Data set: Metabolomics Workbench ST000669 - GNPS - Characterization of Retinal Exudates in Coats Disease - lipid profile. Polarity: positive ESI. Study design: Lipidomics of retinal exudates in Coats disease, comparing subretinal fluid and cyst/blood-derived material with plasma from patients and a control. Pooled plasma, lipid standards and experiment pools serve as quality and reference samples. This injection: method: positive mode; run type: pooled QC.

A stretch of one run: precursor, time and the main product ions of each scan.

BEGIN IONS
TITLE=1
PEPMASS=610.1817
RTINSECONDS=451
221.0838 118
266.9989 107
281.0509 124
326.9656 22
355.0694 627
400.9835 71
415.0366 50
489.0530 26
577.1234 30
610.1810 999
END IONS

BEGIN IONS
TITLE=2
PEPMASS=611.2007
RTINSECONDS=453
221.0845 184
222.0842 117
266.9991 160
267.9995 118
281.0526 168
282.0499 154
355.0695 681
356.0710 999
401.9867 118
416.0351 72
END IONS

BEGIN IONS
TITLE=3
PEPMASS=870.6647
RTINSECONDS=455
184.0736 155
811.6747 13
812.6146 999
END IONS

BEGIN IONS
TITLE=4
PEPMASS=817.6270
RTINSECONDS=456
184.0721 892
634.6019 113
758.5200 244
758.5961 240
759.5731 999
759.6324 968
788.0878 67
788.6097 61
800.6254 68
815.0060 69
END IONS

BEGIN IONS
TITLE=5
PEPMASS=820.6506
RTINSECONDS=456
184.0724 482
761.5309 19
762.5970 999
785.6505 10
811.6678 15
812.6155 36
END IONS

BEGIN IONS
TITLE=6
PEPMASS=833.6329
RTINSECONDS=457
184.0726 65
650.5835 650
746.6011 27
774.5735 999
END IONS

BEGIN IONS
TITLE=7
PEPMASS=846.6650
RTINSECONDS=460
184.0731 199
788.6110 999
END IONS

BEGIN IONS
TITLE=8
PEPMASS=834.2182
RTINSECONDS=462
534.9694 292
650.5767 408
651.5261 268
711.1120 296
727.1354 240
774.5655 382
775.5149 427
799.1771 381
817.1891 620
834.2158 999
END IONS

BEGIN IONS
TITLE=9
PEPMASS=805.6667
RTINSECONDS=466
184.0727 308
385.2717 129
386.2751 134
420.3217 44
664.5757 59
746.4791 33
746.5839 48
747.6077 214
788.6153 41
805.6733 999
END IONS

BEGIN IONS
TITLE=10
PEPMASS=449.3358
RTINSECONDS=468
59.0624 999
59.0825 16
419.3062 287
419.3240 60
449.3377 870
END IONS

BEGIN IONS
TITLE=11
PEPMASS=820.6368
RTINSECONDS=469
184.0731 218
761.5436 39
762.5949 999
END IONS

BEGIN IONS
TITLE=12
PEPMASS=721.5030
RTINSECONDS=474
59.0621 58
184.0733 86
185.0771 21
579.5366 17
580.5380 161
721.5051 999
END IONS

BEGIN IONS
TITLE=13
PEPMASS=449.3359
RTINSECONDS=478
59.0623 999
59.0905 101
262.2545 56
410.3034 35
419.3092 380
419.8063 35
449.3335 763
END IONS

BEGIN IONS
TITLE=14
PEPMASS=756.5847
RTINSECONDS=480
184.0744 58
306.2719 10
335.3328 20
337.2748 283
339.2795 10
420.3220 133
460.2769 15
551.4998 11
615.5753 97
756.5803 999
END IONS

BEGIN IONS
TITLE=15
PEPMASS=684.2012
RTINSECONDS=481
207.0322 40
221.0838 93
266.9992 38
281.0513 60
341.0179 298
355.0695 219
359.0283 36
400.9847 40
429.0877 490
684.1976 999
END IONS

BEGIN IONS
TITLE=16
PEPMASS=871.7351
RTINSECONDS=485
184.0719 180
811.6541 23
812.5589 16
813.5772 10
813.6779 999
871.7304 149
END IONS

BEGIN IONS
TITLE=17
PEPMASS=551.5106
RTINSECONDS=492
107.0497 150
149.0593 195
168.0729 143
421.3573 289
422.3575 617
477.4220 302
478.4030 173
478.4260 777
534.4782 138
551.5082 999
END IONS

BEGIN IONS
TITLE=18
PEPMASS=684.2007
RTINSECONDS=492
207.0320 25
221.0837 48
266.9992 23
281.0490 35
341.0171 171
355.0689 133
359.0247 14
400.9876 23
429.0869 324
684.1990 999
END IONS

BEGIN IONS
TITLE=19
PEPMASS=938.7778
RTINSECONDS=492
149.0238 181
167.0333 59
279.1588 73
391.2813 999
408.3088 51
419.3518 203
475.4101 382
531.4725 91
548.4973 599
938.7711 215
END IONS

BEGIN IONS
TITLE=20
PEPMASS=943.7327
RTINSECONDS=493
301.1403 29
413.2646 999
553.4582 275
943.7333 457
END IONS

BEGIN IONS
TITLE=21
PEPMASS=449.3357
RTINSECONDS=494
59.0625 962
59.0878 10
405.0303 28
418.8353 31
419.3184 102
428.3278 14
449.3358 999
END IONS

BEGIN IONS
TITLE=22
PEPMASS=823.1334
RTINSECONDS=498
184.0732 368
640.5956 233
652.5961 214
750.5669 339
751.5748 286
764.5970 252
776.5926 275
777.5984 264
809.6450 999
810.6489 852
END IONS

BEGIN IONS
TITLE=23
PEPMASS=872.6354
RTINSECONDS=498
184.0729 100
185.0752 10
689.5817 36
785.5709 9
812.5994 10
813.5729 141
813.6382 9
813.6810 29
814.6838 559
872.6447 999
END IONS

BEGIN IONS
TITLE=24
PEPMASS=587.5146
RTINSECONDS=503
59.0625 497
414.2745 26
587.5087 999
END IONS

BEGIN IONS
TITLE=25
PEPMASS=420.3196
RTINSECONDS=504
162.9475 82
255.9872 77
297.0147 321
313.0088 542
325.0398 662
355.1031 150
385.3320 209
385.3546 31
411.3112 567
420.3175 999
END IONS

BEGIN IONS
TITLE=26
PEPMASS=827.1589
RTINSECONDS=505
184.0728 158
619.6144 18
631.6307 13
764.5865 19
767.6042 48
797.1270 30
797.6021 21
797.6265 53
824.5266 38
827.1580 999
END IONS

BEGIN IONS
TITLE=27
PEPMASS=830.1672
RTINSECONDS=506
184.0726 435
640.5703 88
764.5868 143
764.6104 96
765.5809 160
776.5853 261
777.6013 72
823.6655 999
824.6605 756
827.1625 111
END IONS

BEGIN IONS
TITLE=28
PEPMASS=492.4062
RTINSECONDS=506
60.0792 10
102.1286 999
251.0439 114
307.1135 34
363.1708 569
369.0191 25
419.2317 27
475.2945 666
492.4063 116
END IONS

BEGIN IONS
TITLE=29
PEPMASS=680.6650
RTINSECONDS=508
59.0623 144
264.2603 12
439.1994 14
495.2641 61
551.3257 49
604.5941 44
607.3839 75
622.6085 6
663.4513 201
680.6606 999
END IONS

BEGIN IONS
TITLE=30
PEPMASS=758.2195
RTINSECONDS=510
147.0657 32
221.0841 74
281.0515 306
299.0616 43
341.0182 147
355.0701 124
415.0368 115
429.0881 192
503.1067 268
758.2160 999
END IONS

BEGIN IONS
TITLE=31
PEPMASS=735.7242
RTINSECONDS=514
88.1126 285
184.0725 309
185.0762 33
262.2514 78
630.6114 263
648.6310 144
735.7260 999
END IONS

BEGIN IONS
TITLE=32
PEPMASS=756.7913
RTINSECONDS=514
88.1136 148
184.0711 999
415.0362 240
593.5818 431
698.5833 208
END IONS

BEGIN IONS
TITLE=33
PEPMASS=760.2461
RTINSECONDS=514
281.0508 999
282.0511 425
283.0488 583
341.0181 382
343.0160 386
429.0874 333
431.0869 551
503.1057 348
504.1058 328
505.1042 930
END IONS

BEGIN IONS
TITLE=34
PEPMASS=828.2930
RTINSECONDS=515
88.1122 307
125.0016 38
184.0719 560
185.0762 15
185.0858 23
633.6299 28
750.5480 46
798.6110 79
823.6766 64
828.3037 999
END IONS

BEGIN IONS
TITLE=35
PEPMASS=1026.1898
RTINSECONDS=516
221.0845 37
608.9863 39
728.9272 50
742.9816 43
816.9913 125
831.0399 50
905.0591 307
993.1287 327
1009.1642 100
1026.1907 999
END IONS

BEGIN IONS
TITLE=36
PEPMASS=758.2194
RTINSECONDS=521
147.0653 18
221.0837 40
281.0508 184
299.0615 22
341.0177 84
355.0693 65
415.0355 67
429.0878 107
503.1065 157
758.2183 999
END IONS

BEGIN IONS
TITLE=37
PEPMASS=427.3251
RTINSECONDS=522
162.9466 578
180.9590 487
185.1187 123
222.0183 405
264.2704 368
418.3174 999
418.3365 278
END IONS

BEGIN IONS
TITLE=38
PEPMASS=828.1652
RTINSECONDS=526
88.1124 46
184.0728 352
632.6107 27
633.6359 22
655.6085 42
798.6229 47
815.6860 38
816.7082 99
817.7051 80
828.1688 999
END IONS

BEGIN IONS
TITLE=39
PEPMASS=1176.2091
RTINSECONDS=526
742.9697 43
802.9421 38
876.9568 107
891.0106 61
965.0244 383
1053.0962 706
1069.1276 748
1141.1680 107
1159.1777 154
1176.2048 999
END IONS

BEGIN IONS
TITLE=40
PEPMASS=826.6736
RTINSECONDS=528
184.0735 183
643.6073 11
654.6080 25
767.6094 20
768.5865 12
778.5986 58
815.6963 189
816.6805 13
816.7065 13
826.6628 999
END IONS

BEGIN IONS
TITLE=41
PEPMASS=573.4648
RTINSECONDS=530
59.0635 329
573.4624 999
END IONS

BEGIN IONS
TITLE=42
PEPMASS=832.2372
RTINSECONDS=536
221.0831 77
266.9982 25
281.0500 130
341.0169 51
355.0687 402
415.0351 51
429.0864 77
503.1044 76
577.1214 36
832.2328 999
END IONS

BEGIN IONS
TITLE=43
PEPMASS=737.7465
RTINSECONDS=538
59.0629 38
88.1127 302
264.2714 27
614.6118 17
632.6319 213
650.6371 71
702.5606 29
720.5414 19
720.5975 20
737.7469 999
END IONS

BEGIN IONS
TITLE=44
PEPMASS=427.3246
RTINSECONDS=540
118.9182 6
139.1095 7
162.9462 111
264.2673 45
373.8846 22
417.9691 46
418.3203 288
418.3443 23
427.3298 999
END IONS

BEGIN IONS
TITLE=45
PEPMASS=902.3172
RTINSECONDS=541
88.1128 417
184.0739 404
718.6125 41
815.7000 244
842.6128 78
843.5995 82
843.6241 72
867.7217 29
871.1342 39
902.3115 999
END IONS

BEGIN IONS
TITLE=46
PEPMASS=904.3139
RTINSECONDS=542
88.1122 335
184.0728 523
631.4865 83
816.6628 42
816.6932 41
817.6981 38
844.6044 53
887.5908 99
887.7145 36
904.3181 999
END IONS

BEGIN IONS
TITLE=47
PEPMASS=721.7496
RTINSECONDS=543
59.0633 178
88.1126 253
184.0715 97
314.1460 42
369.3488 93
370.3540 118
397.2727 50
580.5267 208
634.6420 85
721.7488 999
END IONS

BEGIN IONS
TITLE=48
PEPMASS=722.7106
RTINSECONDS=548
59.0622 125
369.3518 17
581.5489 15
607.5525 35
646.6157 19
646.6551 16
687.7200 14
704.6805 21
705.5095 38
722.7108 999
END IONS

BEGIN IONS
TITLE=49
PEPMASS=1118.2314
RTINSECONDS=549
818.9918 131
906.0696 78
907.0597 360
994.1248 64
995.1306 747
1010.1656 59
1011.1578 901
1083.2052 87
1101.2053 226
1118.2375 999
END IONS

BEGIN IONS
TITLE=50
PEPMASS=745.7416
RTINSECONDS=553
88.0762 13
88.1128 816
184.0725 29
641.6183 31
685.6248 12
745.7373 999
END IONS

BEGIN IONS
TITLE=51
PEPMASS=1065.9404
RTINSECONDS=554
149.0226 147
167.0333 38
279.1583 77
360.3515 45
391.2830 999
408.3092 42
640.6256 736
658.6390 38
675.6604 306
1065.9331 236
END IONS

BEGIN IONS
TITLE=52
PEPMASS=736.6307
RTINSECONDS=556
437.3612 53
439.3770 224
463.3759 235
491.4119 69
547.4719 48
549.4841 41
575.5005 206
701.5725 105
719.5842 64
736.6413 999
END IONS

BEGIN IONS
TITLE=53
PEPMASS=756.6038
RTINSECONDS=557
184.0724 19
337.2419 142
355.2521 36
397.2905 15
416.3098 12
427.3271 15
427.8345 10
696.5847 269
714.5870 17
756.6053 999
END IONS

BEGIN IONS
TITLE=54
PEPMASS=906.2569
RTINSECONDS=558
221.0842 113
281.0511 130
295.1030 51
341.0178 141
355.0693 362
415.0367 43
429.0874 499
503.1066 65
889.2302 49
906.2520 999
END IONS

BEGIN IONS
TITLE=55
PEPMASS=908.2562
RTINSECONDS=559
221.0839 67
281.0505 65
341.0177 67
355.0695 173
356.0704 91
357.0677 110
429.0879 211
430.0895 138
431.0865 199
908.2499 999
END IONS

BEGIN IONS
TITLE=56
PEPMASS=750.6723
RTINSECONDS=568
88.1128 173
343.1550 8
477.3881 7
549.4760 8
549.4899 10
575.5090 6
591.5489 10
715.5770 6
748.2015 6
750.6683 999
END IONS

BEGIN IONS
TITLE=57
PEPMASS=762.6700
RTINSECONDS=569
184.0729 999
369.3514 256
463.3776 138
465.3925 192
489.3928 146
575.5005 168
577.5213 67
601.5209 95
603.5394 75
680.6183 305
END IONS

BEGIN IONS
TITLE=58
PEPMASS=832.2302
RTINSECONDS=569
184.0743 25
221.0819 51
281.0493 87
341.0171 19
355.0697 269
415.0400 34
429.0820 54
503.1114 24
773.4991 22
832.2391 999
END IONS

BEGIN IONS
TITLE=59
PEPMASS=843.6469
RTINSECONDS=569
184.0726 201
524.4654 6
524.4832 9
545.4559 8
547.4536 17
561.4025 8
808.7405 8
825.7241 11
826.7634 45
843.6485 999
END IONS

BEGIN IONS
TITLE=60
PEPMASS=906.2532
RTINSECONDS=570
221.0843 45
281.0510 48
295.1028 15
341.0174 61
355.0692 161
415.0359 16
429.0875 230
503.1037 22
889.2282 17
906.2540 999
END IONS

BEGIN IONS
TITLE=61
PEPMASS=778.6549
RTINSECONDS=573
221.0490 208
237.0441 107
473.3288 349
479.3036 91
489.3295 72
491.3334 120
725.6080 150
743.6196 999
761.6245 287
778.6622 711
END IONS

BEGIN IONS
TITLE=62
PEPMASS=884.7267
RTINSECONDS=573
184.0721 20
573.4845 328
575.5013 399
601.5167 23
611.4627 24
625.5028 20
625.5225 30
849.6733 24
867.6987 114
884.7243 999
END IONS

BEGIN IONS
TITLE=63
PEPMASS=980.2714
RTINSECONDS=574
221.0838 87
281.0506 175
295.1029 45
341.0177 91
355.0693 204
415.0358 59
429.0873 297
503.1056 261
963.2460 52
980.2683 999
END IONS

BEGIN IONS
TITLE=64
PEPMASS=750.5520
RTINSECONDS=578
88.1118 174
102.1334 7
343.1444 12
343.1598 19
465.3948 22
715.6464 27
750.5554 999
END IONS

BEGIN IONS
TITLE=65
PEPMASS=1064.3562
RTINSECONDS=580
102.1294 543
1064.3403 999
END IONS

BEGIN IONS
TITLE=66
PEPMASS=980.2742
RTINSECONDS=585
221.0836 49
281.0509 108
295.1027 23
341.0177 52
355.0696 128
415.0369 33
429.0878 188
503.1060 159
963.2487 32
980.2714 999
END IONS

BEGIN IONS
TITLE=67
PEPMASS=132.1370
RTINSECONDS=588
86.0969 999
113.9506 47
132.1404 928
END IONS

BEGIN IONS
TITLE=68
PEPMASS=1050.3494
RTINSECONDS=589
88.1129 999
643.4508 247
752.2917 134
923.6655 888
923.7073 814
923.7245 296
1032.9004 156
END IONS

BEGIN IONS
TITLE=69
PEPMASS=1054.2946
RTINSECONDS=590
221.0841 96
281.0505 142
341.0171 64
355.0683 303
415.0351 54
429.0875 212
503.1053 197
577.1235 68
1037.2642 76
1054.2855 999
END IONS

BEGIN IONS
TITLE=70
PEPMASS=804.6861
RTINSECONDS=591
184.0729 107
413.2568 97
414.2625 89
507.4407 124
509.4562 64
522.5129 90
547.4648 60
575.5040 99
786.7759 144
804.6868 999
END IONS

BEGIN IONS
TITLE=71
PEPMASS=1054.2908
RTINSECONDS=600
221.0843 46
281.0511 75
341.0180 30
355.0700 183
415.0361 24
429.0890 108
503.1063 89
577.1237 27
1037.2620 39
1054.2891 999
END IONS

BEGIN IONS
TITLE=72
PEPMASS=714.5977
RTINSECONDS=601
147.1169 25
175.1481 26
213.1622 26
233.2275 29
243.2117 25
367.3376 181
368.3436 32
369.3513 999
385.3464 138
714.6017 465
END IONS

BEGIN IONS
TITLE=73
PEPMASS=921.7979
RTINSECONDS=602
576.5035 287
599.5013 613
600.5049 999
601.5156 244
602.5193 433
622.4807 301
623.5007 254
624.5047 588
626.5187 307
904.7443 855
END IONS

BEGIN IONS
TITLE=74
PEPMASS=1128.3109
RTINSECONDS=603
221.0845 79
281.0515 98
295.1034 47
341.0179 56
355.0694 227
429.0876 253
503.1062 112
577.1240 39
1111.2854 86
1128.3048 999
END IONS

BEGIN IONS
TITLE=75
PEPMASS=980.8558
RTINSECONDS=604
102.1279 289
291.2314 15
598.4883 12
601.5115 12
655.4911 17
936.7056 14
945.8281 13
963.6699 19
963.7242 151
980.8514 999
END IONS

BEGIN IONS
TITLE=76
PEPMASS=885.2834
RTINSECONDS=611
573.4861 173
575.4946 337
580.8265 434
581.8271 242
587.5045 124
599.4958 334
601.5164 170
612.8849 279
613.8932 122
885.2841 999
END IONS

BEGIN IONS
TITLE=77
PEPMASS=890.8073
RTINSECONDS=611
88.1118 230
575.5072 55
577.5228 92
579.5113 28
579.5328 117
603.5061 32
603.5342 52
789.6231 64
873.7386 51
890.8024 999
END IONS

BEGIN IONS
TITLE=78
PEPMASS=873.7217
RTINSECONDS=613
573.4860 205
574.4893 379
575.5000 720
576.5020 999
577.5170 155
578.5200 283
599.5005 544
600.5032 903
602.5195 243
856.7415 660
END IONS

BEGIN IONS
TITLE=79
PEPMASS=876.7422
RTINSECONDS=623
575.5008 283
576.5036 857
577.5078 992
578.5186 790
579.5220 809
601.5164 258
602.5195 881
603.5219 999
605.5386 70
859.7613 267
END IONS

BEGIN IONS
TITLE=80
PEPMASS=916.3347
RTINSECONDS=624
610.8704 90
611.8749 776
612.8818 719
613.8885 321
614.8915 39
913.4078 11
916.3309 999
END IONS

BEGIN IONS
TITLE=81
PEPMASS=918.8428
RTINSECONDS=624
88.1130 19
612.8820 87
613.8878 999
614.8932 197
615.8956 11
918.8314 87
END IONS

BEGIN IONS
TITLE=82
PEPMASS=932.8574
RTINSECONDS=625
88.1136 44
102.1278 317
577.5082 16
603.5377 28
623.4963 14
625.5233 16
651.5352 13
914.8461 11
915.8948 16
932.8547 999
END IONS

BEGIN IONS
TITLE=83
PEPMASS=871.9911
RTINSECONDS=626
184.0748 171
551.5011 165
574.4786 291
575.5031 999
577.5252 342
598.4832 163
599.5000 952
784.5766 230
855.7174 160
855.7433 179
END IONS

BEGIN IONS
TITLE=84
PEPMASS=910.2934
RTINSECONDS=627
605.8387 138
606.8470 181
607.8531 161
608.8548 140
609.8597 109
610.8737 88
611.8759 54
612.8823 55
905.7517 47
910.2958 999
END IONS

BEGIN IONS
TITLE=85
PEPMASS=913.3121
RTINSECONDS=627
591.5328 11
607.8513 20
608.8574 245
609.8628 292
610.8707 237
611.8762 160
612.8832 101
613.8883 43
894.8560 27
913.3165 999
END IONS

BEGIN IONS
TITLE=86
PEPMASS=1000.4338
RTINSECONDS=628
102.1277 212
103.1312 9
653.5450 12
655.5759 13
679.5591 15
940.7360 10
965.6642 7
983.6943 13
983.7908 12
1000.4282 999
END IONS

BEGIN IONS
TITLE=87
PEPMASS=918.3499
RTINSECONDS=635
612.8823 112
613.8875 999
614.8926 118
918.3456 999
END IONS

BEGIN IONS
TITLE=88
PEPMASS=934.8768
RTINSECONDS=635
60.0828 6
74.0976 7
88.1125 8
102.1280 283
184.0737 6
613.8923 62
629.9177 14
651.5247 6
917.8912 9
934.8696 999
END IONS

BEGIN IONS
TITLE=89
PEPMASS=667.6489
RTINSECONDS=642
135.1166 22
147.1165 33
161.1320 37
175.1472 19
243.2099 21
244.2140 14
257.2256 13
259.2412 13
369.3502 708
370.3536 999
END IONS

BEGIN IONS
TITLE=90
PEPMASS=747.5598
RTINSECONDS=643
147.1154 14
161.1319 20
175.1452 13
243.2137 12
259.2383 13
319.1943 245
337.2047 43
369.3506 277
379.2115 105
747.5542 999
END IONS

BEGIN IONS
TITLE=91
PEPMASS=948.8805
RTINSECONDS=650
88.1121 114
100.1133 15
580.5373 22
603.5197 18
605.5308 14
644.9280 19
649.5181 16
861.7495 18
931.9284 18
948.8820 999
END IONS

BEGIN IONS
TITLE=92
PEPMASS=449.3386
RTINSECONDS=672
59.0611 778
88.1113 24
102.1310 60
449.3373 999
END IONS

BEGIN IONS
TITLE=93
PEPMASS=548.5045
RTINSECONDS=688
107.0492 213
149.0590 480
167.0683 288
205.1227 136
419.3502 416
475.4140 999
489.2490 239
531.3782 113
531.4100 313
548.4976 981
END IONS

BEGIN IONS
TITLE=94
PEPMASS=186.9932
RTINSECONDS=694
85.9454 56
104.9914 999
105.0290 55
113.9399 73
127.0839 34
127.9565 198
145.9635 37
169.1161 40
169.9663 194
186.9931 438
END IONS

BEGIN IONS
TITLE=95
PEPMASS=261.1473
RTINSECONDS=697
98.9755 999
99.9794 305
140.0034 279
141.0048 194
142.0313 125
158.9954 388
159.0318 183
159.9995 353
160.0389 147
201.0305 149
END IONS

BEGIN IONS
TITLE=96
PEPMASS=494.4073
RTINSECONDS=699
88.1116 45
102.1280 999
103.1297 409
104.1339 42
295.0994 28
364.1739 73
421.2191 56
421.2357 11
477.2993 110
494.4071 562
END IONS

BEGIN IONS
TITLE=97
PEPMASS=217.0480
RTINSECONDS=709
54.9887 38
71.9509 41
98.9751 884
111.1219 51
115.9628 32
157.0179 93
157.0345 36
158.0119 999
175.9881 49
176.0251 45
END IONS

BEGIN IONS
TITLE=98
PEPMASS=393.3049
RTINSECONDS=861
71.0871 47
149.0228 975
150.0261 999
151.0278 600
167.0337 149
168.0365 123
169.0391 88
280.1638 52
281.1647 92
333.0237 54
END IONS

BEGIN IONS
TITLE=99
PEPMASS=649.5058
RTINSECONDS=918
88.1126 150
258.2786 10
259.2782 18
552.4788 19
562.4001 999
649.5068 243
END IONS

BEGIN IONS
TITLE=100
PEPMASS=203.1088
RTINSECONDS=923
82.9978 884
101.0083 999
143.0181 204
143.0352 283
143.0544 878
155.0792 184
161.0647 370
167.0798 261
185.0896 211
203.1076 520
END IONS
